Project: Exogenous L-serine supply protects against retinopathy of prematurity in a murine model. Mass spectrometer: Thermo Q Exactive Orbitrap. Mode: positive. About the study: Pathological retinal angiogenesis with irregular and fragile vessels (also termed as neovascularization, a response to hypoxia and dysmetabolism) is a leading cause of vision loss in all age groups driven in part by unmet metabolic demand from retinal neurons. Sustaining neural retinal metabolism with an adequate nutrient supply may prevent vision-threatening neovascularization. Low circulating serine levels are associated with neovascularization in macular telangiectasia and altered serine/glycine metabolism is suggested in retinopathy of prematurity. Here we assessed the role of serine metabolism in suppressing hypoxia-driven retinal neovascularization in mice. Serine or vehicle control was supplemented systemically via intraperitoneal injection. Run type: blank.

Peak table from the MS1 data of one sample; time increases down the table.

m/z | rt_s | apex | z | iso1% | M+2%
365.846 | 181 | 2.5e4 | - | - | -
161.020 | 181 | 2.3e4 | - | - | -
281.174 | 181 | 2.3e4 | - | - | -
267.195 | 181 | 2.3e4 | - | - | -
304.817 | 181 | 1.8e4 | - | - | -
121.065 | 181 | 1.8e4 | - | - | -
165.127 | 181 | 1.8e4 | - | - | -
133.101 | 182 | 3.6e4 | - | - | -
197.117 | 182 | 3.1e4 | - | - | -
239.163 | 182 | 3.0e4 | - | - | -
235.169 | 182 | 2.8e4 | - | - | -
269.210 | 182 | 2.7e4 | - | - | -
302.823 | 182 | 2.6e4 | - | - | -
207.137 | 182 | 2.5e4 | - | - | -
255.122 | 182 | 2.5e4 | - | - | -
200.164 | 182 | 2.5e4 | - | - | -
214.179 | 182 | 2.5e4 | - | - | -
425.309 | 182 | 2.4e4 | - | - | -
183.065 | 182 | 2.1e4 | - | - | -
207.101 | 182 | 2.0e4 | - | - | -
137.096 | 184 | 4.2e4 | - | - | -
265.179 | 184 | 4.2e4 | - | - | -
270.944 | 184 | 3.6e4 | - | - | -
209.117 | 184 | 3.5e4 | - | - | -
173.164 | 184 | 3.5e4 | - | - | -
125.096 | 184 | 2.8e4 | - | - | -
111.044 | 184 | 2.4e4 | - | - | -
269.174 | 184 | 2.4e4 | - | - | -
93.070 | 184 | 2.3e4 | - | - | -
328.211 | 184 | 2.0e4 | - | - | -
171.101 | 184 | 1.8e4 | - | - | -
420.008 | 185 | 3.4e4 | - | - | -
207.057 | 185 | 2.6e4 | - | - | -
225.042 | 185 | 2.4e4 | - | - | -
197.153 | 185 | 1.8e4 | - | - | -
211.096 | 186 | 4.3e4 | - | - | -
279.077 | 186 | 4.1e4 | - | - | -
109.065 | 186 | 3.7e4 | - | - | -
153.091 | 186 | 3.6e4 | - | - | -
155.070 | 186 | 3.2e4 | - | - | -
343.038 | 186 | 3.1e4 | - | - | -
173.080 | 186 | 3.1e4 | - | - | -
358.044 | 186 | 3.0e4 | - | - | -
216.195 | 186 | 3.0e4 | - | - | -
190.126 | 186 | 2.2e4 | - | - | -
186.148 | 186 | 1.9e4 | - | - | -
181.064 | 188 | 3.8e4 | - | - | -
113.060 | 188 | 3.4e4 | - | - | -
127.112 | 188 | 2.4e4 | - | - | -
179.063 | 188 | 2.3e4 | - | - | -
224.083 | 188 | 2.2e4 | - | - | -
265.143 | 188 | 2.1e4 | - | - | -
247.132 | 188 | 1.8e4 | - | - | -
83.050 | 188 | 1.6e4 | - | - | -
152.948 | 188 | 1.2e4 | - | - | -
198.148 | 188 | 1.1e4 | - | - | -
85.065 | 188 | 9.6e3 | - | - | -
144.950 | 189 | 4.2e4 | - | - | -
224.185 | 189 | 4.0e4 | - | - | -
158.081 | 189 | 2.6e4 | - | - | -
201.105 | 189 | 2.5e4 | - | - | -
213.159 | 189 | 2.3e4 | - | - | -
272.258 | 189 | 1.9e4 | - | - | -
202.179 | 189 | 1.4e4 | - | - | -
396.077 | 190 | 3.2e4 | - | - | -
326.253 | 190 | 2.4e4 | - | - | -
220.950 | 190 | 2.1e4 | - | - | -
225.159 | 190 | 1.6e4 | - | - | -
460.039 | 190 | 1.4e4 | - | - | -
204.101 | 190 | 1.2e4 | - | - | -
107.070 | 192 | 3.3e4 | - | - | -
267.158 | 192 | 2.6e4 | - | - | -
158.096 | 192 | 1.9e4 | - | - | -
336.895 | 192 | 1.8e4 | - | - | -
157.086 | 192 | 1.2e4 | - | - | -
204.939 | 192 | 9.5e3 | - | - | -
230.247 | 193 | 4.1e4 | - | - | -
218.955 | 193 | 3.8e4 | - | - | -
261.977 | 193 | 3.4e4 | - | - | -
334.898 | 193 | 3.1e4 | - | - | -
255.158 | 193 | 3.0e4 | - | - | -
113.096 | 193 | 2.6e4 | - | - | -
247.961 | 193 | 2.6e4 | - | - | -
139.075 | 193 | 2.5e4 | - | - | -
174.112 | 193 | 2.5e4 | - | - | -
199.132 | 193 | 1.9e4 | - | - | -
201.159 | 193 | 1.8e4 | - | - | -
167.070 | 193 | 1.8e4 | - | - | -
253.932 | 193 | 1.7e4 | - | - | -
164.107 | 193 | 1.1e4 | - | - | -
139.988 | 193 | 8.5e3 | - | - | -
227.164 | 193 | 8.1e3 | - | - | -
383.263 | 194 | 1.0e4 | - | - | -
169.085 | 195 | 4.5e4 | - | - | -
295.211 | 195 | 2.4e4 | - | - | -
246.242 | 195 | 2.1e4 | - | - | -
283.237 | 195 | 2.0e4 | - | - | -
456.315 | 195 | 1.9e4 | - | - | -
168.065 | 195 | 1.1e4 | - | - | -
244.226 | 197 | 4.0e4 | - | - | -
155.106 | 197 | 3.4e4 | - | - | -
150.102 | 197 | 2.4e4 | - | - | -
142.122 | 197 | 2.4e4 | - | - | -
331.189 | 197 | 2.4e4 | - | - | -
147.012 | 197 | 2.2e4 | - | - | -
227.127 | 197 | 2.0e4 | - | - | -
146.948 | 197 | 1.6e4 | - | - | -
165.091 | 198 | 3.9e4 | - | - | -
218.138 | 198 | 3.0e4 | - | - | -
210.112 | 198 | 1.5e4 | - | - | -
157.133 | 198 | 1.4e4 | - | - | -
135.066 | 198 | 1.4e4 | - | - | -
184.133 | 198 | 1.3e4 | - | - | -
168.101 | 198 | 1.1e4 | - | - | -
182.117 | 198 | 9.8e3 | - | - | -
233.153 | 198 | 9.1e3 | - | - | -
179.092 | 199 | 4.6e4 | - | - | -
143.081 | 199 | 4.5e4 | - | - | -
138.102 | 199 | 4.4e4 | - | - | -
149.082 | 199 | 4.3e4 | - | - | -
100.040 | 199 | 4.2e4 | - | - | -
183.087 | 199 | 4.0e4 | - | - | -
141.066 | 199 | 4.0e4 | - | - | -
163.097 | 199 | 3.9e4 | - | - | -
168.113 | 199 | 3.8e4 | - | - | -
165.077 | 199 | 3.5e4 | - | - | -
127.050 | 199 | 3.5e4 | - | - | -
124.051 | 199 | 3.4e4 | - | - | -
197.103 | 199 | 3.3e4 | - | - | -
154.122 | 199 | 3.2e4 | - | - | -
184.108 | 199 | 3.2e4 | - | - | -
193.108 | 199 | 3.2e4 | - | - | -
195.087 | 199 | 2.8e4 | - | - | -
129.102 | 199 | 2.8e4 | - | - | -
194.103 | 199 | 2.6e4 | - | - | -
139.086 | 199 | 2.5e4 | - | - | -
172.071 | 199 | 2.5e4 | - | - | -
139.061 | 199 | 2.5e4 | - | - | -
168.076 | 199 | 2.3e4 | - | - | -
187.003 | 199 | 2.3e4 | - | - | -
155.081 | 199 | 2.0e4 | - | - | -
164.081 | 199 | 1.8e4 | - | - | -
150.066 | 199 | 1.7e4 | - | - | -
178.097 | 199 | 1.5e4 | - | - | -
144.102 | 199 | 1.4e4 | - | - | -
139.050 | 199 | 1.3e4 | - | - | -
107.061 | 199 | 1.2e4 | - | - | -
124.112 | 199 | 1.0e4 | - | - | -
129.055 | 199 | 9.5e3 | - | - | -
99.081 | 201 | 4.3e4 | - | - | -
237.169 | 201 | 4.1e4 | - | - | -
87.045 | 201 | 4.0e4 | - | - | -
185.128 | 201 | 3.1e4 | - | - | -
325.221 | 201 | 3.0e4 | - | - | -
158.117 | 201 | 2.8e4 | - | - | -
255.921 | 201 | 2.8e4 | - | - | -
240.231 | 201 | 2.3e4 | - | - | -
284.330 | 201 | 2.1e4 | - | - | -
131.106 | 201 | 1.9e4 | - | - | -
147.055 | 202 | 3.7e4 | - | - | -
215.978 | 202 | 3.4e4 | - | - | -
211.132 | 202 | 3.1e4 | - | - | -
151.123 | 202 | 2.8e4 | - | - | -
163.148 | 202 | 2.1e4 | - | - | -
221.110 | 202 | 2.0e4 | - | - | -
131.070 | 202 | 1.3e4 | - | - | -
201.111 | 202 | 1.3e4 | - | - | -
225.111 | 202 | 1.3e4 | - | - | -
241.143 | 202 | 1.2e4 | - | - | -
181.085 | 202 | 1.2e4 | - | - | -
198.185 | 203 | 4.5e4 | - | - | -
266.172 | 203 | 4.1e4 | - | - | -
180.174 | 203 | 3.7e4 | - | - | -
212.164 | 203 | 3.6e4 | - | - | -
235.180 | 203 | 3.5e4 | - | - | -
197.117 | 203 | 3.1e4 | - | - | -
249.024 | 203 | 3.1e4 | - | - | -
185.117 | 203 | 2.8e4 | - | - | -
387.010 | 203 | 2.7e4 | - | - | -
175.132 | 203 | 2.6e4 | - | - | -
402.108 | 203 | 2.4e4 | - | - | -
149.096 | 203 | 2.3e4 | - | - | -
169.122 | 203 | 2.2e4 | - | - | -
230.174 | 203 | 2.0e4 | - | - | -
191.054 | 203 | 1.9e4 | - | - | -
324.146 | 203 | 1.9e4 | - | - | -
229.143 | 203 | 1.9e4 | - | - | -
156.101 | 203 | 1.8e4 | - | - | -
564.357 | 203 | 1.8e4 | - | - | -
230.139 | 203 | 1.7e4 | - | - | -
608.384 | 203 | 1.5e4 | - | - | -
213.111 | 203 | 1.4e4 | - | - | -
604.352 | 203 | 1.4e4 | - | - | -
584.353 | 203 | 1.4e4 | - | - | -
200.127 | 203 | 1.3e4 | - | - | -
231.169 | 203 | 1.3e4 | - | - | -
223.153 | 203 | 1.3e4 | - | - | -
187.144 | 203 | 1.2e4 | - | - | -
562.342 | 203 | 1.2e4 | - | - | -
69.034 | 203 | 1.0e4 | - | - | -
137.059 | 203 | 8.4e3 | - | - | -
78.358 | 203 | 7.8e3 | - | - | -
166.021 | 205 | 3.5e4 | - | - | -
145.979 | 205 | 3.2e4 | - | - | -
267.179 | 205 | 2.7e4 | - | - | -
218.211 | 205 | 2.4e4 | - | - | -
146.947 | 205 | 2.4e4 | - | - | -
476.305 | 205 | 2.2e4 | - | - | -
180.101 | 205 | 2.2e4 | - | - | -
520.331 | 205 | 2.1e4 | - | - | -
432.279 | 205 | 2.0e4 | - | - | -
230.053 | 205 | 1.9e4 | - | - | -
137.107 | 205 | 1.8e4 | - | - | -
147.977 | 205 | 1.8e4 | - | - | -
200.237 | 205 | 1.8e4 | - | - | -
127.075 | 205 | 1.7e4 | - | - | -
184.060 | 205 | 1.7e4 | - | - | -
215.127 | 205 | 1.6e4 | - | - | -
560.325 | 205 | 1.6e4 | - | - | -
94.066 | 205 | 1.3e4 | - | - | -
273.060 | 205 | 1.2e4 | - | - | -
136.075 | 205 | 1.1e4 | - | - | -
169.133 | 205 | 1.0e4 | - | - | -
606.368 | 205 | 9.4e3 | - | - | -
115.087 | 206 | 4.4e4 | - | - | -
97.992 | 206 | 3.2e4 | - | - | -
315.300 | 206 | 2.7e4 | - | - | -
74.072 | 206 | 2.0e4 | - | - | -
194.885 | 207 | 4.2e4 | - | - | -
190.050 | 207 | 4.2e4 | - | - | -
324.845 | 207 | 3.6e4 | - | - | -
219.898 | 207 | 2.2e4 | - | - | -
221.897 | 207 | 1.8e4 | - | - | -
151.032 | 207 | 1.5e4 | - | - | -
210.898 | 207 | 1.3e4 | - | - | -
207.149 | 207 | 1.2e4 | - | - | -
192.887 | 208 | 4.4e4 | - | - | -
322.846 | 208 | 2.6e4 | - | - | -
135.101 | 208 | 2.5e4 | - | - | -
388.253 | 208 | 2.1e4 | - | - | -
326.843 | 208 | 1.7e4 | - | - | -
225.998 | 208 | 9.2e3 | - | - | -
196.884 | 208 | 7.9e3 | - | - | -
170.153 | 208 | 7.0e3 | - | - | -
142.050 | 208 | 6.7e3 | - | - | -
125.060 | 210 | 3.0e4 | - | - | -
154.086 | 210 | 1.3e4 | - | - | -
212.896 | 210 | 1.2e4 | - | - | -
198.148 | 210 | 1.1e4 | - | - | -
254.974 | 210 | 7.7e3 | - | - | -
224.044 | 210 | 5.9e3 | - | - | -
265.164 | 211 | 2.3e4 | - | - | -
213.073 | 211 | 1.0e4 | - | - | -
345.097 | 211 | 8.3e3 | - | - | -
166.107 | 211 | 8.2e3 | - | - | -
84.682 | 211 | 7.6e3 | - | - | -
89.108 | 211 | 7.2e3 | - | - | -
121.011 | 211 | 6.8e3 | - | - | -
140.107 | 212 | 2.4e4 | - | - | -
85.065 | 212 | 1.3e4 | - | - | -
751.564 | 212 | 8.0e3 | - | - | -
168.101 | 212 | 6.3e3 | - | - | -
174.148 | 214 | 1.9e4 | - | - | -
172.042 | 214 | 8.1e3 | - | - | -
148.096 | 214 | 6.8e3 | - | - | -
323.001 | 214 | 6.8e3 | - | - | -
144.065 | 214 | 6.3e3 | - | - | -
216.159 | 214 | 6.1e3 | - | - | -
217.154 | 215 | 3.8e4 | - | - | -
168.992 | 215 | 3.3e4 | - | - | -
179.127 | 215 | 1.9e4 | - | - | -
146.948 | 215 | 1.9e4 | - | - | -
128.953 | 215 | 1.2e4 | - | - | -
114.069 | 215 | 1.0e4 | - | - | -
143.106 | 215 | 1.0e4 | - | - | -
170.081 | 215 | 8.8e3 | - | - | -
359.873 | 215 | 8.5e3 | - | - | -
166.985 | 215 | 6.6e3 | - | - | -
176.091 | 215 | 5.6e3 | - | - | -
344.227 | 216 | 3.1e4 | - | - | -
349.909 | 216 | 2.6e4 | - | - | -
229.914 | 216 | 1.8e4 | - | - | -
348.901 | 216 | 1.4e4 | - | - | -
274.935 | 216 | 1.3e4 | - | - | -
268.045 | 216 | 1.2e4 | - | - | -
184.921 | 216 | 1.1e4 | - | - | -
351.906 | 216 | 1.0e4 | - | - | -
334.959 | 216 | 9.5e3 | - | - | -
200.933 | 216 | 7.9e3 | - | - | -
186.112 | 216 | 6.9e3 | - | - | -
164.136 | 216 | 6.4e3 | - | - | -
122.057 | 216 | 6.4e3 | - | - | -
276.107 | 216 | 6.1e3 | - | - | -
318.938 | 216 | 6.0e3 | - | - | -
183.988 | 218 | 3.2e4 | - | - | -
286.979 | 218 | 1.2e4 | - | - | -
303.996 | 218 | 1.1e4 | - | - | -
135.013 | 218 | 9.8e3 | - | - | -
282.047 | 218 | 8.7e3 | - | - | -
359.025 | 218 | 7.5e3 | - | - | -
234.015 | 218 | 7.2e3 | - | - | -
352.908 | 218 | 6.5e3 | - | - | -
168.032 | 219 | 1.7e4 | - | - | -
207.004 | 220 | 1.5e4 | - | - | -
319.935 | 220 | 1.0e4 | - | - | -
183.004 | 222 | 3.4e4 | - | - | -
317.936 | 222 | 2.3e4 | - | - | -
221.816 | 222 | 5.8e3 | - | - | -
144.951 | 223 | 3.4e4 | - | - | -
327.200 | 223 | 1.6e4 | - | - | -
150.112 | 223 | 8.5e3 | - | - | -
300.201 | 224 | 4.5e4 | 1 | 17 | -
129.102 | 224 | 2.5e4 | - | - | -
144.138 | 224 | 8.2e3 | - | - | -
118.032 | 224 | 7.2e3 | - | - | -
145.013 | 226 | 4.0e4 | - | - | -
126.091 | 226 | 1.9e4 | - | - | -
177.102 | 226 | 1.2e4 | - | - | -
199.096 | 226 | 6.3e3 | - | - | -
124.112 | 226 | 6.2e3 | - | - | -
177.127 | 226 | 5.7e3 | - | - | -
234.911 | 226 | 5.6e3 | - | - | -
112.039 | 227 | 6.9e3 | - | - | -
198.052 | 228 | 3.9e4 | - | - | -
74.085 | 230 | 1.0e4 | - | - | -
341.092 | 230 | 7.2e3 | - | - | -
267.108 | 230 | 7.0e3 | - | - | -
133.101 | 231 | 6.4e3 | - | - | -
184.169 | 231 | 5.7e3 | - | - | -
120.056 | 232 | 1.9e4 | - | - | -
241.104 | 232 | 1.5e4 | - | - | -
152.128 | 232 | 8.4e3 | - | - | -
345.097 | 232 | 6.9e3 | - | - | -
722.647 | 232 | 5.9e3 | - | - | -
285.130 | 232 | 5.7e3 | - | - | -
179.063 | 234 | 7.2e3 | - | - | -
402.107 | 234 | 6.9e3 | - | - | -
151.011 | 234 | 6.8e3 | - | - | -
156.961 | 234 | 6.8e3 | - | - | -
142.050 | 234 | 5.7e3 | - | - | -
98.097 | 235 | 7.4e3 | - | - | -
664.456 | 235 | 7.2e3 | - | - | -
252.996 | 235 | 6.8e3 | - | - | -
145.097 | 235 | 6.1e3 | - | - | -
144.950 | 236 | 4.0e4 | - | - | -
116.064 | 236 | 2.1e4 | - | - | -
82.066 | 236 | 1.2e4 | - | - | -
152.107 | 236 | 1.2e4 | - | - | -
220.990 | 236 | 6.1e3 | - | - | -
320.242 | 236 | 6.1e3 | - | - | -
182.009 | 236 | 5.5e3 | - | - | -
88.459 | 239 | 6.1e3 | - | - | -
104.037 | 240 | 1.1e4 | - | - | -
393.285 | 240 | 1.0e4 | - | - | -
132.077 | 240 | 8.0e3 | - | - | -
235.168 | 240 | 7.3e3 | - | - | -
69.045 | 240 | 6.5e3 | - | - | -
164.081 | 240 | 6.5e3 | - | - | -
172.169 | 242 | 7.0e3 | - | - | -
129.054 | 242 | 6.9e3 | - | - | -
157.086 | 242 | 6.6e3 | - | - | -
182.138 | 242 | 5.8e3 | - | - | -
146.948 | 243 | 1.5e4 | - | - | -
532.438 | 243 | 1.3e4 | - | - | -
376.258 | 243 | 9.5e3 | - | - | -
227.127 | 243 | 6.9e3 | - | - | -
169.122 | 243 | 6.5e3 | - | - | -
197.117 | 243 | 5.9e3 | - | - | -
127.061 | 243 | 5.8e3 | - | - | -
256.175 | 244 | 3.9e4 | - | - | -
313.273 | 244 | 1.2e4 | - | - | -
124.076 | 244 | 1.1e4 | - | - | -
163.039 | 244 | 1.0e4 | - | - | -
299.099 | 244 | 1.0e4 | - | - | -
181.085 | 244 | 8.0e3 | - | - | -
171.112 | 244 | 7.1e3 | - | - | -
169.097 | 246 | 9.8e3 | - | - | -
224.044 | 247 | 6.6e3 | - | - | -
116.017 | 248 | 1.3e4 | - | - | -
160.096 | 248 | 6.3e3 | - | - | -
447.346 | 250 | 1.1e4 | - | - | -
238.914 | 250 | 6.1e3 | - | - | -
74.109 | 250 | 5.7e3 | - | - | -
149.013 | 251 | 1.6e4 | - | - | -
122.060 | 251 | 5.9e3 | - | - | -
227.175 | 252 | 1.5e4 | - | - | -
105.045 | 254 | 2.2e4 | - | - | -
174.112 | 254 | 8.9e3 | - | - | -
421.334 | 254 | 8.1e3 | - | - | -
638.571 | 254 | 7.0e3 | - | - | -
144.951 | 255 | 3.9e4 | - | - | -
133.086 | 255 | 2.3e4 | - | - | -
296.978 | 255 | 1.2e4 | - | - | -
379.237 | 255 | 8.5e3 | - | - | -
138.091 | 256 | 4.4e4 | - | - | -
299.257 | 256 | 9.6e3 | - | - | -
130.068 | 256 | 9.2e3 | - | - | -
170.153 | 256 | 9.0e3 | - | - | -
145.014 | 258 | 3.8e4 | - | - | -
214.252 | 258 | 5.7e3 | - | - | -
